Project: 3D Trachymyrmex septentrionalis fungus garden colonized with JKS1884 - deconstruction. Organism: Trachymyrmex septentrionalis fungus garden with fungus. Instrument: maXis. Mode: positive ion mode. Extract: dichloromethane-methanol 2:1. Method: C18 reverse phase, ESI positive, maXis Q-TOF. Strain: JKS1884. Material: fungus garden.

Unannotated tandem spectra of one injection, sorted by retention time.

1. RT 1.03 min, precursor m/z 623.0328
<masses>540.006 623.033 477.989 558.018 475.993 393.970 455.986 415.972 413.977 541.010 331.954 351.959 289.943 457.982</masses>
<heights>1000 897 435 329 253 242 213 160 148 127 123 95 85 68</heights>

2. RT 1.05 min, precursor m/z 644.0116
<masses>644.015 602.022 582.010 637.971 603.030 520.007 185.949 542.001 518.002 455.984 617.979 283.029 455.907 602.833</masses>
<heights>1000 750 173 143 142 111 92 89 81 79 78 68 66 63</heights>

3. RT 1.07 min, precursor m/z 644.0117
<masses>644.016 602.022 637.972 518.001 582.013 604.044 639.985 562.005 603.034 454.004 519.975 617.943 538.032 638.971</masses>
<heights>1000 895 165 147 128 123 115 104 104 91 82 79 78 76</heights>

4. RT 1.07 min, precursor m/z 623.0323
<masses>540.009 623.037 477.991 558.020 393.971 455.989 475.994 413.978 541.011 415.975 331.953 289.942 351.961 457.984</masses>
<heights>1000 938 368 323 219 190 188 137 121 118 105 77 73 56</heights>

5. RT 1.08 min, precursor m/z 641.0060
<masses>602.013 603.011 540.014 601.915 455.970 394.005 478.018 485.014</masses>
<heights>1000 156 92 75 57 51 40 40</heights>

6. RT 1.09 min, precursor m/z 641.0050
<masses>602.024 603.031 641.003 562.005 582.023 477.988 415.976 518.010 441.783 622.029 424.930 607.732 583.043 291.003</masses>
<heights>1000 347 162 87 83 83 71 70 67 55 52 50 49 48</heights>

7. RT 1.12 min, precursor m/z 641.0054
<masses>602.020 603.025 540.000 455.975 582.015 641.008 637.967 520.001 320.988 493.072 328.008 561.991</masses>
<heights>1000 195 75 68 68 66 65 64 55 45 43 43</heights>

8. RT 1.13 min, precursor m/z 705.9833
<masses>644.013 602.024 705.975 645.013 622.030 685.988 603.016 540.006 685.959 371.974 623.080 578.672 477.977 703.984</masses>
<heights>1000 438 417 163 88 71 69 63 51 49 48 47 44 44</heights>

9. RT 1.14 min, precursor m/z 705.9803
<masses>644.013 602.017 705.989 645.011 622.029 582.020 685.968 540.095 603.024 657.984 644.945 286.212 397.027 233.053</masses>
<heights>1000 603 435 169 115 92 83 75 71 68 61 59 54 53</heights>

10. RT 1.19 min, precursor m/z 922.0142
<masses>922.019 301.216 502.187 603.771 770.287 227.027 321.070 750.266 288.040 299.127 523.043 700.711 302.993</masses>
<heights>1000 70 54 53 52 50 46 46 44 44 43 42 41</heights>

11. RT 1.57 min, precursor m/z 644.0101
<masses>602.027 644.016 603.018 619.956 582.015 639.976 337.194 617.982 393.972 562.015 558.989 427.075 642.022 583.035</masses>
<heights>1000 754 166 111 87 87 86 83 66 61 58 58 55 51</heights>

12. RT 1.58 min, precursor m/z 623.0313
<masses>540.008 623.033 477.991 558.019 475.996 455.988 393.972 415.973 413.978 331.955 541.010 351.960 457.983 289.944</masses>
<heights>1000 950 369 348 247 213 207 148 146 126 119 80 67 57</heights>

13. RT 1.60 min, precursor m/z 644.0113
<masses>602.021 644.010 603.020 637.970 518.005 581.997 562.018 640.990 538.011 639.974 455.986 396.971 542.005 617.971</masses>
<heights>1000 629 173 103 88 83 77 75 73 69 62 54 46 41</heights>

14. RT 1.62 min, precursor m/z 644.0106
<masses>644.008 602.026 393.973 603.015 637.967 582.018 563.016 562.013 204.970 604.039 519.991 519.015 639.980 518.000</masses>
<heights>1000 976 148 141 135 125 114 101 89 87 84 82 82 81</heights>

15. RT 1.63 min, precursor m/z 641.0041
<masses>602.023 603.025 640.997 582.009 601.953 551.653 622.012 542.005</masses>
<heights>1000 171 110 108 59 55 52 42</heights>

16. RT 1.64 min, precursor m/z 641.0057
<masses>602.028 603.031 582.015 641.015 583.033 297.997 540.006 604.037</masses>
<heights>1000 194 130 87 48 47 46 43</heights>

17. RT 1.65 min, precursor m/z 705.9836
<masses>644.011 602.024 645.015 603.023 685.984 609.146 488.878 582.020 541.691 383.295 457.980 479.004 677.996 621.896</masses>
<heights>1000 634 287 168 106 76 74 74 72 69 67 64 64 61</heights>

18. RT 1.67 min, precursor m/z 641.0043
<masses>602.026 603.028 582.021 518.007 455.974 602.982 539.991 601.967 164.995 540.033 601.927</masses>
<heights>1000 155 124 95 81 62 60 45 43 43 40</heights>

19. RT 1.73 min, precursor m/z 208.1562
<masses>175.119 100.114 130.098 117.057 185.107 162.126 112.096 107.054 168.020 176.121 105.074 116.077</masses>
<heights>1000 210 67 60 57 53 52 50 49 48 47 42</heights>

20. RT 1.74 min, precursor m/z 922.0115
<masses>922.018 622.029 808.360 269.169 535.023 624.036 193.043 223.091 362.171 323.007 225.053</masses>
<heights>1000 134 102 83 72 70 67 65 63 58 55</heights>

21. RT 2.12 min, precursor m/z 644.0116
<masses>602.026 644.007 603.026 455.987 518.012 637.965 641.015 582.033 639.983 520.005 583.032 542.025 371.969 540.020</masses>
<heights>1000 918 143 133 126 125 115 114 104 95 93 83 82 77</heights>

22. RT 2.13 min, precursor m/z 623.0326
<masses>623.035 540.008 477.991 558.018 475.997 393.971 455.988 413.977 415.973 541.009 331.955 351.960 289.945 457.983</masses>
<heights>1000 991 372 316 217 216 212 165 149 130 116 93 71 61</heights>

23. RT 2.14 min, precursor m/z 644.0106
<masses>644.007 602.022 582.017 604.052 538.002 337.199 637.976 639.960 540.013 562.013 313.202 393.974 475.997 479.980</masses>
<heights>1000 848 216 105 98 97 93 92 84 83 82 76 76 74</heights>

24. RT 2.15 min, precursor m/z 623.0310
<masses>623.034 540.007 477.991 558.017 475.994 393.972 455.987 413.977 415.973 541.009 331.953 289.943 351.958 457.982</masses>
<heights>1000 997 359 329 220 193 164 124 120 112 95 68 65 65</heights>

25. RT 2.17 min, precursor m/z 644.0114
<masses>644.016 602.017 603.029 518.021 582.028 538.012 562.014 455.981 622.044 540.002 248.974 307.985 583.039 639.974</masses>
<heights>1000 732 241 144 102 85 83 76 70 68 65 61 61 61</heights>

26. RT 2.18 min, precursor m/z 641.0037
<masses>602.024 603.031 582.015 641.006 604.014 540.005 311.001 517.995 393.986 622.006 381.061 538.008 259.022 372.131</masses>
<heights>1000 316 154 125 114 88 68 59 58 57 54 47 45 43</heights>

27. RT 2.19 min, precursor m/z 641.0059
<masses>602.024 603.025 540.008 538.030 601.901 497.010 518.014 581.994 328.951 582.988 638.966 269.968 457.991 622.039</masses>
<heights>1000 152 107 66 64 60 60 51 48 42 42 42 42 40</heights>

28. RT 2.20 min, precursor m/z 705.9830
<masses>644.016 602.015 646.019 622.035 645.017 145.100 685.987 611.965 603.040 670.193 645.770 686.986 537.208 682.065</masses>
<heights>1000 260 156 128 128 101 98 79 76 62 61 61 59 56</heights>

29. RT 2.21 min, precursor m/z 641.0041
<masses>602.022 641.003 603.019 540.006 582.020 518.014 561.996 521.989 477.981</masses>
<heights>1000 172 153 74 62 58 50 44 43</heights>

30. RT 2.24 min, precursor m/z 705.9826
<masses>644.015 705.992 602.019 645.022 622.043 582.021 644.967 152.060 523.028 346.931 603.043 644.899 427.127</masses>
<heights>1000 462 415 153 80 78 76 71 68 63 53 52 49</heights>

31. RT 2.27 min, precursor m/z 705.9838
<masses>644.013 705.989 582.018 602.022 685.956 299.929 645.019 622.031 703.977 603.021 665.960 112.045 132.971 679.952</masses>
<heights>1000 453 211 206 124 109 91 80 72 69 64 60 60 59</heights>

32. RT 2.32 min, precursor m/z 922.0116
<masses>301.075 922.013 302.075 303.074 644.013</masses>
<heights>1000 701 85 66 56</heights>

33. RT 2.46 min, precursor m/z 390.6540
<masses>113.061 365.127 241.014 364.098 351.076 381.122 253.015 266.065 312.059 284.062 366.110 282.048 315.051 114.065</masses>
<heights>1000 248 179 167 158 156 155 154 149 147 137 133 128 126</heights>

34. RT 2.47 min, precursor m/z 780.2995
<masses>780.303 633.203 376.081 409.114 298.036 379.087 378.109 763.282 341.065 380.100 241.012 251.050 238.039 252.038</masses>
<heights>1000 117 105 96 89 88 71 70 66 63 62 62 62 62</heights>

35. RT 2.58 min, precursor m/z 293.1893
<masses>202.105 102.093 123.117 145.051 203.105 284.171 193.137 146.054</masses>
<heights>1000 567 388 344 125 106 84 57</heights>

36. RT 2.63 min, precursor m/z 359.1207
<masses>271.104 359.119 272.094 270.059 337.202 185.100 272.032 317.109 188.973 267.134 265.169 99.048 272.058 349.091</masses>
<heights>1000 524 193 109 105 92 92 81 80 80 75 74 72 72</heights>

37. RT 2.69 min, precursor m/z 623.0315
<masses>540.005 623.031 477.988 558.016 393.970 475.993 455.987 413.977 331.952 415.971 541.008 351.959 457.982 289.943</masses>
<heights>1000 937 407 387 234 215 197 155 143 142 115 83 72 69</heights>

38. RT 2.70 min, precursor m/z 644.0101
<masses>602.025 644.010 379.133 339.212 562.013 639.972 125.990 213.118 603.040 637.995 130.050 518.009 233.010 294.183</masses>
<heights>1000 686 189 131 118 110 94 94 93 92 87 87 83 81</heights>

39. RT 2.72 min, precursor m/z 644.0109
<masses>602.017 644.010 455.987 603.022 518.003 397.074 508.157 582.008 102.093 601.946 305.964 410.161 538.008 342.180</masses>
<heights>1000 607 137 119 108 75 74 74 70 70 68 68 66 64</heights>

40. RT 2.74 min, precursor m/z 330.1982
<masses>237.133 166.061 233.141 279.143 261.134 116.073 110.073 213.125 116.110 164.119 209.140 220.115 123.118 238.142</masses>
<heights>1000 697 368 350 299 287 278 277 230 200 200 166 121 113</heights>

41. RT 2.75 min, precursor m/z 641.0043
<masses>602.025 603.029 641.002 293.177 407.120 455.969 582.020 331.002 540.010 389.134 268.070 517.994 340.186 581.842</masses>
<heights>1000 354 172 59 55 54 52 50 49 49 48 47 45 45</heights>

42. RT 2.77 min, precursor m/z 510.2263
<masses>466.235 221.080 407.161 389.154 467.238 127.034 245.119 263.128 217.123 145.042 185.099 468.230 203.068 264.130</masses>
<heights>1000 492 240 220 216 185 174 120 85 85 84 77 60 59</heights>

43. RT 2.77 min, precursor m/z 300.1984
<masses>202.107 216.121 245.149 145.053 159.066 143.094 123.117 227.139 144.063 217.131 144.100 169.103 99.048 203.114</masses>
<heights>1000 679 302 164 147 130 126 111 104 79 79 59 51 51</heights>

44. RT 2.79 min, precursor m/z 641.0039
<masses>602.017 603.039 641.011 622.053 637.969 393.964 540.006 329.177 309.179 601.381 310.182 631.009 454.018 477.986</masses>
<heights>1000 174 152 90 76 64 63 62 60 57 55 52 50 50</heights>

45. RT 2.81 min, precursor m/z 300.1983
<masses>202.109 216.121 245.149 159.066 123.118 145.051 227.140 143.098 116.107 217.126 193.141 102.089 144.105 95.089</masses>
<heights>1000 958 460 296 261 208 167 164 163 136 126 125 108 103</heights>

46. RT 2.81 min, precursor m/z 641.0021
<masses>602.021 641.002 603.023 604.027 622.022 249.979 351.230 433.149 290.937 582.009 411.152 518.016 599.379 409.132</masses>
<heights>1000 114 68 60 59 47 47 46 45 45 45 43 43 42</heights>

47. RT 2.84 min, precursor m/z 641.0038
<masses>602.039 603.041 604.055 540.013 564.694 162.121 239.091 460.012 391.998 141.060 498.997 582.022 476.976 638.004</masses>
<heights>1000 129 105 85 71 70 70 68 64 63 59 59 58 57</heights>

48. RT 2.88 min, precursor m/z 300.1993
<masses>202.108 216.123 102.094 123.118 159.066 145.051 203.112 193.138 239.092 143.119 242.137 115.043 217.126 284.184</masses>
<heights>1000 682 571 343 219 121 105 79 75 74 63 57 54 53</heights>

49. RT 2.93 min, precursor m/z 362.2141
<masses>114.129 175.118 120.079 344.195 185.104 257.160 288.204 345.208 201.129 302.182 201.098 231.113 343.216 102.097</masses>
<heights>1000 187 157 137 134 102 92 89 66 64 61 57 57 56</heights>

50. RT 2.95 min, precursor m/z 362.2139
<masses>114.129 257.161 115.132 214.087 344.201 120.082 231.111 175.120 199.112 337.200 185.107 288.206 199.164 259.107</masses>
<heights>1000 168 145 145 135 96 94 91 87 77 75 71 70 62</heights>

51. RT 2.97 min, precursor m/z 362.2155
<masses>114.129 175.121 257.162 344.194 214.083 120.082 231.112 271.180 185.102 203.123 295.105 288.205 261.200</masses>
<heights>1000 213 178 130 119 111 108 85 78 62 49 47 41</heights>

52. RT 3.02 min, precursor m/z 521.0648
<masses>521.064 429.125 313.075 291.056 455.097 231.012 430.127 290.050 189.054 314.081 201.092 149.028 229.048 370.117</masses>
<heights>1000 414 258 245 220 187 186 171 161 130 111 102 100 91</heights>

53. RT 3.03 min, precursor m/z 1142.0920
<masses>521.066 522.067 523.062</masses>
<heights>1000 293 116</heights>

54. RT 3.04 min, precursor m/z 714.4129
<masses>714.416 696.417 697.398 684.395 556.319 488.250 383.286 678.384 278.032 460.256 698.386 552.274 445.239 242.197</masses>
<heights>1000 168 94 70 64 58 56 56 53 51 47 45 45 43</heights>

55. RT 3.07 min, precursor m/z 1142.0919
<masses>521.064 522.068 523.064 291.061</masses>
<heights>1000 287 105 66</heights>

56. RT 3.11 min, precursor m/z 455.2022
<masses>178.087 296.113 132.081 278.103 297.116 179.087 250.105 120.083 105.068</masses>
<heights>1000 760 536 129 108 91 80 57 45</heights>

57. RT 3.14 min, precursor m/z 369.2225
<masses>114.130 100.113 175.121 214.085 271.177 285.189 231.112 358.216 120.082 234.113 185.102 302.216 115.132 178.052</masses>
<heights>1000 280 219 176 167 141 141 121 108 106 92 88 66 51</heights>

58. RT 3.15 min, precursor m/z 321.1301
<masses>321.129 114.129 175.119 259.128 185.164 185.101 271.181 288.204 303.117 259.060 202.107 311.119 159.125 114.092</masses>
<heights>1000 305 86 75 59 45 35 34 31 29 24 24 19 17</heights>

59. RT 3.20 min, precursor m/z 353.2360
<masses>114.128 151.051 175.119 185.103 249.162 205.061 136.077 192.066 115.133 177.068 195.080 288.199 277.153 179.083</masses>
<heights>1000 341 291 219 214 201 190 156 125 113 100 81 73 71</heights>

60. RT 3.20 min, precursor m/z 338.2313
<masses>114.130 185.105 120.084 219.152 115.134 288.200 178.053 261.157 116.071 202.113 245.154 271.179 318.141 319.186</masses>
<heights>1000 268 241 241 184 139 98 95 88 79 73 68 64 62</heights>

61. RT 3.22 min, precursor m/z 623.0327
<masses>540.007 623.034 477.990 558.017 393.971 475.995 455.987 415.972 413.977 541.009 331.952 351.961 289.942 457.985</masses>
<heights>1000 977 395 362 243 208 188 156 143 133 121 85 76 70</heights>

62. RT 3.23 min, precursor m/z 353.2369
<masses>114.129 136.076 249.161 175.119 192.066 185.103 115.133 114.094 288.206 277.155 158.120 100.114 271.179 250.163</masses>
<heights>1000 323 252 204 193 112 84 82 78 62 61 56 47 44</heights>

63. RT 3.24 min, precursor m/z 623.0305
<masses>540.005 623.032 477.990 558.017 393.969 475.993 455.985 413.976 415.972 331.954 541.009 351.960 289.944 457.984</masses>
<heights>1000 960 393 347 251 211 197 154 150 121 114 110 75 65</heights>

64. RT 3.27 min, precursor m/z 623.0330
<masses>540.021 478.002 558.032 476.006 393.978 455.997 413.987 415.983 541.024 331.959 351.965 457.993 289.949 478.998</masses>
<heights>1000 378 349 248 240 191 172 169 141 140 88 84 65 62</heights>

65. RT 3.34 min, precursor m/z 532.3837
<masses>114.129 402.276 289.190 261.196 403.279 515.358 290.191 115.132 262.201 357.217 210.149</masses>
<heights>1000 398 375 152 87 86 70 63 55 49 45</heights>

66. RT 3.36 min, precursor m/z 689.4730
<masses>689.470 114.128 402.274 515.359 289.191 175.120 261.196 403.279 185.103 516.361 288.204 115.133 290.194 357.217</masses>
<heights>1000 411 300 205 169 81 77 74 73 65 57 44 41 25</heights>

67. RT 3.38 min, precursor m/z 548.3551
<masses>548.355 233.164 374.246 175.118 114.127 120.083 261.160 185.102 288.201 271.175 262.158 156.118 234.161 176.128</masses>
<heights>1000 556 550 472 411 305 274 254 221 145 118 102 100 96</heights>

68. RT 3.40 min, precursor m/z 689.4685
<masses>689.472 114.129 402.275 515.360 289.190 175.120 403.278 261.197 288.202 516.364 185.102 115.132 290.194</masses>
<heights>1000 470 322 228 191 90 80 73 70 60 57 33 29</heights>

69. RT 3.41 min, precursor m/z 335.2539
<masses>114.129 100.113 175.118 199.180 302.218 185.102 227.174 285.191 115.133 233.165</masses>
<heights>1000 404 203 197 140 130 61 58 47 44</heights>

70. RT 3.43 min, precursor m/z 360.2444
<masses>114.129 100.113 136.075 249.158 175.116 285.188 115.132 185.102 277.156 302.215 203.118 251.125 250.160 337.206</masses>
<heights>1000 417 268 192 188 132 128 125 116 112 106 67 58 55</heights>

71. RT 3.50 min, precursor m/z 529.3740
<masses>114.129 277.174 289.188 100.115 388.255 275.177 247.184 175.122 233.158 261.191 402.269 285.186 185.100 156.100</masses>
<heights>1000 438 271 268 129 125 105 96 95 82 76 74 65 62</heights>

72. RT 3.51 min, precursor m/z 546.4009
<masses>114.129 289.190 402.275 261.197 529.369 403.276 224.163 290.192 530.387 100.113 371.230</masses>
<heights>1000 376 272 87 81 75 64 57 48 42 41</heights>

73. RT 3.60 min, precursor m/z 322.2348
<masses>114.129 115.133 233.162 112.088 261.194 261.160 202.114 120.080 157.105 303.151</masses>
<heights>1000 110 106 71 56 53 47 45 44 43</heights>

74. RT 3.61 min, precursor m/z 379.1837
<masses>220.097 234.114 178.051 166.051 221.099 232.060 222.081 235.117</masses>
<heights>1000 305 163 155 98 75 52 50</heights>

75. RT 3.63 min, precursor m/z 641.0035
<masses>439.158 275.073 602.019 440.159 603.022 593.155 257.072 276.075 309.110 295.173 594.162 235.149 426.186 319.109</masses>
<heights>1000 273 264 133 124 94 86 80 70 64 60 58 57 56</heights>

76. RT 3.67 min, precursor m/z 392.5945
<masses>185.098 126.024 300.060 186.104 258.052 277.153 187.092 170.073 184.090 229.053 127.031 114.127 217.050</masses>
<heights>1000 170 143 110 107 84 78 64 58 57 52 40 40</heights>

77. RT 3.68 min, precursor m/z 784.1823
<masses>185.100 740.195 741.203 742.202 784.191 186.101 681.130</masses>
<heights>1000 515 219 112 111 97 54</heights>

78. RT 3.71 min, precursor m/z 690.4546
<masses>114.130 402.276 515.362 289.192 516.365 403.279 261.198 115.134 357.221 290.197 690.462 210.151 227.176 272.164</masses>
<heights>1000 875 723 604 241 232 195 94 85 84 61 49 48 41</heights>

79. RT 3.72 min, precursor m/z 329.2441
<masses>114.126 233.157 289.185 100.109 115.127 112.083 202.101 261.152 261.195 145.038 227.136 261.180 159.071 175.071</masses>
<heights>1000 233 208 175 146 119 114 66 60 54 50 48 47 45</heights>

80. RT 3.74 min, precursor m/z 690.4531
<masses>114.129 402.275 515.358 289.191 261.196 516.360 403.279 290.194 210.149 115.133 227.176 690.456 272.159 357.215</masses>
<heights>1000 759 695 523 252 216 189 115 85 81 72 70 56 47</heights>

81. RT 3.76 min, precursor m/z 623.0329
<masses>540.007 623.032 477.990 558.018 393.971 475.994 455.989 413.976 415.972 331.955 541.010 351.960 289.943 457.986</masses>
<heights>1000 791 396 335 268 256 201 161 156 142 115 98 81 73</heights>

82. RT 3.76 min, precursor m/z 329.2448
<masses>114.129 100.116 112.089 233.166 289.191 202.104 120.082 277.099 261.201</masses>
<heights>1000 148 123 92 69 62 53 41 41</heights>

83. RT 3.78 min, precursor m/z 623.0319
<masses>540.007 623.034 477.989 558.018 393.969 475.994 455.987 413.977 415.972 331.953 541.009 351.961 457.985 289.943</masses>
<heights>1000 919 380 321 245 208 202 157 157 107 103 87 65 65</heights>

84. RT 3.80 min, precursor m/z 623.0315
<masses>540.006 623.032 477.989 558.016 393.969 475.993 455.987 415.972 413.977 541.008 331.953 351.958 457.982 289.944</masses>
<heights>1000 924 392 332 223 216 200 145 134 117 101 93 69 67</heights>

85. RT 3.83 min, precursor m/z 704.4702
<masses>114.129 402.274 529.372 289.193 403.276 530.377 644.002 261.194 100.113 303.201 290.196 704.472 286.173 374.281</masses>
<heights>1000 912 687 366 233 229 93 84 80 75 70 67 66 66</heights>

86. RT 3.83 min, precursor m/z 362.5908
<masses>114.129 100.115 175.119 120.083 115.131 233.168 253.168 281.178 128.107 199.122 261.160 327.194 299.195 157.108</masses>
<heights>1000 202 174 147 107 107 84 66 61 58 58 57 55 55</heights>

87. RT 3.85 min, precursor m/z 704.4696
<masses>402.274 114.129 529.375 289.191 403.276 530.377 261.195 303.204 290.194 115.131 100.115 224.165 371.231 531.381</masses>
<heights>1000 958 728 535 260 227 168 120 104 76 63 58 53 50</heights>

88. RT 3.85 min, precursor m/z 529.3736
<masses>277.141 278.146 259.130 114.130 289.190</masses>
<heights>1000 134 126 124 81</heights>

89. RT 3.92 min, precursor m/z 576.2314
<masses>217.059 218.067 261.045 157.988 159.006 219.063 220.056 263.051 262.062 247.107 120.086</masses>
<heights>1000 343 288 102 90 70 53 52 50 45 45</heights>

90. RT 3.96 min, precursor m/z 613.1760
<masses>136.040 120.046 182.046 204.066 164.034 186.056 249.088 185.073 210.039 329.077 138.055 283.073 203.082 130.053</masses>
<heights>1000 478 452 408 395 339 230 229 198 156 150 141 134 118</heights>

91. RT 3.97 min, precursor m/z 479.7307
<masses>159.114 110.072 304.147 332.141 120.082 344.133 237.135 157.082 333.141 317.127 188.072 132.079 342.161 431.198</masses>
<heights>1000 382 294 261 214 121 109 107 107 95 90 86 83 75</heights>
